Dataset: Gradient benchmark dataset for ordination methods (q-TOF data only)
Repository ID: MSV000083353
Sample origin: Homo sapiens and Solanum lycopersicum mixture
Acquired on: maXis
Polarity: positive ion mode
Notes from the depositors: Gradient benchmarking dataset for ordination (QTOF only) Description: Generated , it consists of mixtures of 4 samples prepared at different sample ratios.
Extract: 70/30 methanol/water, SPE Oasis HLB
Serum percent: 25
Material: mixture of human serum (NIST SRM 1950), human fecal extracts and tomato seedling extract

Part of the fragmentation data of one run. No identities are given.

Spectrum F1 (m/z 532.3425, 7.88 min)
121.103   7; 133.101   7; 166.051   13; 174.058   7; 242.122   12;
258.129   5; 260.130   9; 264.082   6; 307.232   7; 354.246   40;
355.247   14; 372.254   100; 373.260   24; 374.268   7

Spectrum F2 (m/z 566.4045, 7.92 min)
151.076   4; 165.092   100; 166.094   11; 177.090   3; 191.107   4;
205.125   7; 427.359   13; 428.367   3

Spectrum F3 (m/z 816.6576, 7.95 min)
114.091   48; 159.115   33; 184.073   40; 255.213   59; 383.205   40;
417.261   100; 418.267   75; 419.270   99; 424.277   64; 459.215   69;
477.227   59; 515.286   37; 517.332   35; 533.264   66

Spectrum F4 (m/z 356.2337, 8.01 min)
103.053   16; 117.071   5; 123.047   5; 131.050   28; 135.044   100;
135.113   6; 136.045   7; 161.061   12; 173.059   8; 185.097   10;
187.077   7; 239.131   5; 275.153   14; 276.153   6

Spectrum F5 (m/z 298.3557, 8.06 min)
109.068   20; 112.977   16; 123.116   18; 133.013   23; 156.178   33;
158.189   100; 184.209   52; 186.199   17; 186.223   79; 211.069   17;
257.146   20; 275.151   44; 279.246   22; 293.165   19

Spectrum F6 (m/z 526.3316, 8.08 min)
88.039   4; 95.086   3; 98.985   7; 106.049   3; 109.101   3;
155.012   12; 173.021   14; 184.070   2; 267.269   6; 341.308   100;
342.310   22; 343.314   4; 354.303   12; 355.305   3

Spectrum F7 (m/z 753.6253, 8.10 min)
135.116   7; 149.133   12; 163.148   9; 177.165   9; 195.139   12;
209.155   8; 223.171   6; 235.169   5; 249.186   11; 263.202   8;
323.275   13; 341.285   17; 359.297   100; 360.300   27

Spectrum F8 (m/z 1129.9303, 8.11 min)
149.132   3; 177.165   3; 195.139   3; 209.155   3; 223.171   3;
245.228   2; 249.186   3; 263.202   3; 323.275   4; 341.286   14;
342.288   4; 359.296   100; 360.300   25; 361.302   3

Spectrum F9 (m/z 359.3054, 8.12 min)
93.069   23; 95.085   34; 107.085   52; 109.101   47; 121.101   57;
133.102   26; 135.117   100; 147.117   29; 149.133   72; 161.132   17;
163.149   36; 177.129   22; 189.164   27; 195.139   24

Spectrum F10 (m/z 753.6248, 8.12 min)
135.117   7; 149.133   11; 163.149   9; 177.164   7; 181.123   5;
195.139   12; 209.154   9; 245.227   5; 249.186   9; 263.201   9;
323.275   13; 341.286   18; 359.296   100; 360.299   28

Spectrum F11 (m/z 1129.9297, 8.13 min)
149.133   3; 177.165   3; 195.139   3; 209.155   3; 223.171   3;
245.228   3; 249.186   3; 263.202   3; 323.275   5; 341.286   14;
342.289   4; 359.296   100; 360.300   25; 361.303   3

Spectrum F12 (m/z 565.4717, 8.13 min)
121.101   15; 135.117   34; 149.132   35; 163.149   27; 177.165   18;
181.122   13; 195.139   30; 209.154   17; 249.188   20; 263.202   17;
323.275   22; 341.286   20; 359.297   100; 360.300   26

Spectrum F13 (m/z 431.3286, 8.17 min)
133.101   29; 145.102   43; 147.116   52; 151.075   42; 159.116   31;
161.132   35; 173.133   42; 185.133   27; 187.148   45; 255.211   100;
273.223   91; 299.239   68; 395.293   43; 413.306   30

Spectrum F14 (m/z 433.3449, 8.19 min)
145.101   12; 147.116   25; 151.075   11; 159.121   18; 161.132   20;
165.089   9; 173.134   11; 179.035   9; 255.212   83; 256.215   22;
273.223   100; 274.228   23; 401.355   15; 415.323   15

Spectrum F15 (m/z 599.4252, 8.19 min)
133.102   8; 147.083   9; 157.103   11; 165.091   55; 166.097   11;
203.143   22; 209.132   9; 211.151   8; 221.155   100; 222.158   19;
247.172   26; 287.198   20; 419.292   9; 427.288   9

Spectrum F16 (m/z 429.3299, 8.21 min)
115.035   68; 145.103   23; 147.118   32; 149.096   100; 151.078   28;
161.130   72; 173.099   22; 175.113   29; 191.112   26; 251.183   22;
267.175   31; 287.202   27; 289.219   64; 411.298   46

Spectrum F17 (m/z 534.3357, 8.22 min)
95.085   19; 97.102   19; 109.105   24; 133.101   20; 135.117   32;
175.094   22; 184.073   100; 187.147   23; 279.191   18; 363.158   22;
371.249   25; 389.212   19; 433.272   18; 516.303   33

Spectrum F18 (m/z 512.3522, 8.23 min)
135.117   41; 136.039   20; 149.133   26; 154.051   28; 163.149   26;
177.128   42; 191.143   18; 218.083   19; 236.093   50; 250.109   18;
323.275   51; 341.286   58; 494.329   100; 495.334   32

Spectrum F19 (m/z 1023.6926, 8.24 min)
155.072   2; 184.074   3; 323.274   5; 341.285   20; 342.287   5;
346.201   2; 494.329   100; 495.332   33; 496.334   4; 512.239   4;
512.342   56; 513.342   13; 514.342   3

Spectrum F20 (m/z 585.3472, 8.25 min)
95.086   13; 97.103   7; 109.027   6; 109.100   13; 123.118   15;
151.159   6; 249.260   7; 267.274   42; 268.280   7; 285.280   16;
341.310   100; 342.313   32; 353.198   7; 558.019   31

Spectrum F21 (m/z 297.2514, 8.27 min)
91.055   24; 95.084   20; 96.090   14; 99.081   16; 105.068   45;
107.085   24; 109.101   22; 119.087   34; 121.099   25; 135.116   21;
145.104   22; 147.116   100; 163.114   39; 187.146   14

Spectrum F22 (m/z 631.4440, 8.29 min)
253.115   11; 254.119   3; 269.113   8; 271.123   11; 319.227   12;
334.275   3; 335.192   21; 353.203   100; 354.207   18; 371.212   18;
372.216   8; 376.219   4; 394.222   3; 629.308   6

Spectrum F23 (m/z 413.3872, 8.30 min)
84.079   14; 95.085   6; 123.119   6; 130.088   17; 147.113   7;
151.075   100; 152.085   9; 163.116   6; 177.093   9; 191.108   51;
192.114   7; 205.123   14; 335.197   7; 353.201   15

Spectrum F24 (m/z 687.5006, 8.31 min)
95.086   4; 135.118   4; 184.072   4; 253.123   5; 319.228   69;
320.229   14; 321.232   4; 331.230   4; 341.194   4; 391.248   100;
392.252   22; 393.259   6; 399.879   3; 622.028   3

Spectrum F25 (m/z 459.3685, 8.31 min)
137.048   13; 137.094   6; 138.046   6; 149.098   7; 165.055   6;
165.093   100; 166.102   12; 255.211   5; 356.330   22; 357.331   9;
398.350   14; 415.381   16; 416.373   9; 457.333   10

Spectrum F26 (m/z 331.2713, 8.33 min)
91.054   19; 103.053   14; 117.070   6; 119.085   100; 151.074   4;
214.250   7; 275.196   5

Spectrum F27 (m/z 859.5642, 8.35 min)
114.964   82; 151.146   75; 313.280   100; 357.229   97; 429.320   93;
857.612   90

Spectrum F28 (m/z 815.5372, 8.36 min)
137.130   52; 184.071   100; 319.216   59; 357.300   34; 383.181   37;
391.251   70; 397.271   67; 441.341   33; 442.337   36; 552.528   56

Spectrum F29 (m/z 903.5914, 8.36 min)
87.047   58; 133.087   100; 328.219   58; 375.275   66; 391.241   77;
437.193   61; 469.231   75; 470.308   72; 471.331   56; 866.619   66

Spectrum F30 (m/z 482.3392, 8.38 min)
98.986   4; 149.131   4; 151.077   4; 155.010   12; 173.027   6;
173.133   6; 187.152   5; 216.064   6; 247.163   5; 273.223   3;
310.313   26; 311.305   5; 341.307   100; 342.311   29

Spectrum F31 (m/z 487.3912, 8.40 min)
144.080   8; 146.024   9; 149.000   7; 164.038   13; 166.052   8;
209.074   8; 232.061   22; 250.072   100; 251.076   24; 343.316   7;
431.246   7; 446.228   7; 449.257   29; 485.371   7

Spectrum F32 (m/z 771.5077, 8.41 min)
357.281   6; 391.250   2; 397.274   100; 398.277   34; 399.281   6;
445.364   2; 449.258   3

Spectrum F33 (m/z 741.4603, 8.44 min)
151.150   29; 229.196   28; 320.219   22; 335.252   28; 357.297   24;
369.270   23; 397.273   30; 447.231   25; 449.214   30; 449.262   100;
579.346   45; 581.423   43; 683.436   33; 684.452   27

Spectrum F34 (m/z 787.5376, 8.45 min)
413.243   3; 431.249   4; 449.261   23; 450.260   5; 751.528   3;
785.473   100

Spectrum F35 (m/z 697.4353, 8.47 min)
359.224   4; 359.271   5; 361.235   6; 361.274   100; 362.282   13;
449.261   4; 622.044   3; 639.410   21; 640.412   5

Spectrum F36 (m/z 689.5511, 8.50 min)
103.040   3; 163.114   3; 165.092   3; 207.132   3; 247.211   4;
291.229   7; 351.253   100; 352.253   15; 353.265   6; 359.257   7;
361.272   53; 362.277   11; 363.251   10; 505.352   3

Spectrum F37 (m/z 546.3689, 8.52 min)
86.097   4; 104.106   35; 146.982   20; 164.994   2; 184.076   3;
216.982   2; 240.103   4; 341.307   22; 342.308   7; 443.256   4;
487.282   100; 488.287   25; 489.291   6; 506.361   5

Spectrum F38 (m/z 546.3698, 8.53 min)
86.098   3; 104.106   28; 146.982   20; 184.076   3; 198.968   3;
216.986   3; 341.307   26; 342.307   4; 443.265   2; 487.284   100;
488.289   22; 489.291   4; 506.296   2; 506.367   3

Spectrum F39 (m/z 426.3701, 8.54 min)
85.028   68; 86.032   26; 119.087   13; 139.113   14; 144.103   66;
149.095   14; 149.130   10; 151.072   14; 161.133   19; 163.156   13;
317.181   19; 324.325   100; 335.191   22; 367.288   22

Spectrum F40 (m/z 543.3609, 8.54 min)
86.093   4; 104.106   55; 146.983   20; 184.075   11; 240.102   5;
247.213   3; 341.238   3; 341.307   23; 477.240   4; 487.283   100;
488.283   8; 506.293   3; 506.363   9; 507.372   3

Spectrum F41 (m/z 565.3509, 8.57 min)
99.080   28; 111.114   30; 119.085   53; 147.121   36; 202.046   26;
211.133   39; 261.224   28; 269.173   29; 274.160   23; 339.215   64;
357.226   28; 507.334   100; 508.332   42; 563.393   24

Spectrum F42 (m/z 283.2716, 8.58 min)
91.054   23; 93.070   66; 95.086   76; 97.064   38; 97.101   38;
107.085   90; 109.101   38; 111.081   28; 121.101   79; 135.117   100;
139.112   22; 149.133   47; 163.148   25; 177.164   21

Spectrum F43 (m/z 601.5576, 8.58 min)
135.117   17; 149.133   18; 153.128   15; 163.149   16; 167.144   15;
177.164   16; 181.159   14; 195.175   16; 247.244   75; 248.247   15;
265.254   100; 266.258   20; 283.265   65; 284.268   14

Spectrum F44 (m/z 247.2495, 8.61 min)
91.053   39; 93.069   55; 95.084   30; 107.086   100; 108.089   16;
109.100   16; 121.101   60; 122.105   9; 135.117   49; 149.133   36;
150.134   12; 177.164   21; 192.187   12; 205.201   9

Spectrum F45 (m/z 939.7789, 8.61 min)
339.223   11; 340.227   2; 357.233   41; 358.237   8; 375.243   18;
376.248   4; 639.489   100; 640.492   36; 641.495   8

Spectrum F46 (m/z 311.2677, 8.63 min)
79.053   9; 81.069   22; 82.073   9; 91.055   9; 93.070   44;
95.085   100; 96.089   24; 97.064   12; 97.097   9; 107.087   33;
109.099   27; 121.100   35; 123.117   10; 135.116   20

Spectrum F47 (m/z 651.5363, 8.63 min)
323.258   12; 324.262   2; 351.253   100; 352.256   20; 353.259   2

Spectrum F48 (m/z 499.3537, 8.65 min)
137.059   3; 179.107   3; 184.074   8; 193.116   3; 317.247   12;
318.253   5; 335.257   100; 336.262   26; 337.266   3; 427.241   4;
480.322   14; 481.331   45; 482.332   14; 497.360   5

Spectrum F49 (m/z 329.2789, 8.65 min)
81.069   18; 91.053   26; 93.069   25; 94.072   8; 95.085   100;
96.081   10; 97.068   9; 107.086   40; 109.101   44; 119.084   8;
121.102   28; 123.117   17; 135.116   12; 240.272   24

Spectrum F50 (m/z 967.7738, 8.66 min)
339.224   14; 357.233   60; 358.236   10; 375.244   28; 376.247   4;
380.252   2; 639.399   3; 639.489   34; 640.495   13; 641.491   3;
667.486   100; 668.489   38; 669.493   12

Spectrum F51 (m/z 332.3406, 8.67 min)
91.054   54; 95.079   4; 119.085   8; 133.100   3; 212.239   4;
219.870   3; 239.280   3; 240.271   100; 241.267   8; 242.274   3;
257.238   5; 267.176   4; 315.183   3

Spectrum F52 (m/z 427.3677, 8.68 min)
95.085   3; 107.087   4; 109.101   6; 137.095   4; 145.099   3;
151.082   5; 165.092   100; 166.095   10; 179.110   4; 205.123   8;
339.222   16; 340.223   4; 357.235   8; 358.244   3

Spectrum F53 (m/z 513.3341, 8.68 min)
95.078   2; 98.983   6; 123.119   3; 145.101   2; 145.124   2;
155.010   14; 173.019   5; 247.059   4; 267.279   2; 339.224   3;
341.306   100; 342.312   24; 513.332   3

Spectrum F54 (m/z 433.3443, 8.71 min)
107.087   5; 143.086   5; 145.103   6; 147.117   11; 159.115   5;
161.133   100; 162.136   14; 177.093   5; 179.108   9; 201.164   5;
253.196   21; 271.210   25; 289.218   92; 290.220   20

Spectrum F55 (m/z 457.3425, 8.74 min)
107.089   19; 115.036   15; 137.060   15; 161.133   35; 165.091   100;
179.078   16; 199.068   17; 271.143   18; 295.193   17; 313.276   16;
321.279   98; 415.288   15; 455.283   15; 455.339   84

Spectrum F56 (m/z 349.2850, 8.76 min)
107.086   14; 109.065   17; 123.081   62; 124.085   13; 135.080   14;
137.094   13; 149.098   11; 151.111   12; 179.145   89; 180.145   10;
275.198   12; 289.254   10; 293.214   100; 294.216   29

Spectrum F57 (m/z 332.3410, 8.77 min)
91.051   30; 119.085   10; 145.103   3; 184.882   3; 240.270   100;
241.273   15

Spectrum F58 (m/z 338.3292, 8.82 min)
93.063   4; 95.086   3; 126.073   4; 177.081   4; 189.047   5;
190.967   3; 215.996   3; 228.011   3; 253.048   3; 268.302   100;
269.305   22; 270.309   5; 310.328   7

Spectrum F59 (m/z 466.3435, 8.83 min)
93.069   3; 98.984   2; 155.012   8; 165.092   10; 189.128   2;
294.318   100; 295.321   25; 296.321   2; 312.327   32; 313.332   7;
392.288   5; 393.301   2; 448.324   2; 463.313   3

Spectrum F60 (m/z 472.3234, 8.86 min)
132.045   5; 134.058   5; 153.044   6; 160.038   7; 178.051   36;
179.053   5; 196.061   100; 197.064   12; 202.049   4; 220.059   6;
238.078   6; 354.262   3; 372.253   6; 470.342   3
